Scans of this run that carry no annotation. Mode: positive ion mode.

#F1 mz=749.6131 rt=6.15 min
BEGIN PEAKS
(124.9994;0.023)
(184.0727;0.920)
(720.5555;1.000)
(749.6152;0.196)
END PEAKS

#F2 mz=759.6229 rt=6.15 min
BEGIN PEAKS
(86.0973;0.027)
(124.9998;0.062)
(184.0728;1.000)
(184.8559;0.031)
(184.9618;0.048)
(185.0751;0.338)
(496.3381;0.023)
(497.3449;0.032)
(576.5063;0.020)
(720.5582;0.067)
(749.6135;0.042)
(757.1545;0.152)
END PEAKS

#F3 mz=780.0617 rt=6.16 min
BEGIN PEAKS
(146.9810;0.021)
(184.0739;0.021)
(385.2739;0.310)
(388.2594;0.130)
(591.5375;0.050)
(597.4824;0.091)
(623.5047;1.000)
(625.5071;0.020)
(631.5113;0.077)
(651.5368;0.315)
(721.4734;0.133)
(763.5265;0.046)
(772.5320;0.612)
END PEAKS

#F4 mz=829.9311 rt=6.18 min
BEGIN PEAKS
(184.0724;0.039)
(599.5062;0.020)
(621.4845;0.174)
(745.4772;0.165)
(783.5692;0.399)
(804.5535;1.000)
END PEAKS

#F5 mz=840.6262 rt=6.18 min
BEGIN PEAKS
(184.0728;0.117)
(621.4838;0.024)
(654.5524;0.021)
(655.5581;0.129)
(699.5344;0.986)
(745.4790;0.029)
(782.5688;1.000)
(783.5701;0.070)
(804.5504;0.183)
(830.5659;0.084)
END PEAKS

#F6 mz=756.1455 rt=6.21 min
BEGIN PEAKS
(184.0727;0.201)
(362.2488;0.022)
(383.2595;0.043)
(385.2749;0.035)
(605.4937;0.027)
(615.5363;0.023)
(623.5046;0.120)
(746.5699;1.000)
END PEAKS

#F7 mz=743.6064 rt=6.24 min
BEGIN PEAKS
(184.0730;0.398)
(185.0750;0.027)
(600.5092;0.025)
(601.5096;0.022)
(602.5127;0.128)
(734.5631;1.000)
(743.6047;0.711)
END PEAKS

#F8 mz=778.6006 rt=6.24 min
BEGIN PEAKS
(184.0727;0.277)
(600.5065;0.015)
(601.5090;0.015)
(602.5130;0.077)
(623.5026;0.162)
(637.5181;0.013)
(720.5472;0.088)
(734.5582;0.171)
(743.5235;0.043)
(743.6075;0.323)
(778.5938;1.000)
END PEAKS

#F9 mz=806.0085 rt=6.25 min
BEGIN PEAKS
(184.0725;1.000)
(185.0757;0.027)
(623.5018;0.052)
(645.4872;0.027)
(747.4952;0.040)
(786.4993;0.038)
(786.5944;0.590)
(803.9982;0.039)
END PEAKS

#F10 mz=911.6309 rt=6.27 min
BEGIN PEAKS
(184.0723;0.552)
(185.0758;0.023)
(522.3522;0.022)
(726.5577;0.082)
(808.5880;1.000)
(911.6243;0.605)
END PEAKS

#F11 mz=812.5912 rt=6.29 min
BEGIN PEAKS
(184.0731;0.039)
(339.2907;0.026)
(341.3047;0.046)
(627.5369;0.491)
(649.5208;1.000)
(671.5039;0.050)
(769.4761;0.028)
(790.5607;0.028)
END PEAKS

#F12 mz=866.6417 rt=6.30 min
BEGIN PEAKS
(184.0735;0.259)
(681.5736;0.031)
(725.5520;0.335)
(808.5873;1.000)
(858.6041;0.867)
END PEAKS

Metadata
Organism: Mus musculus
Sample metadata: time: 1 year old; sex: male; material: retinal tissue; method: QTOF positive mode
Title: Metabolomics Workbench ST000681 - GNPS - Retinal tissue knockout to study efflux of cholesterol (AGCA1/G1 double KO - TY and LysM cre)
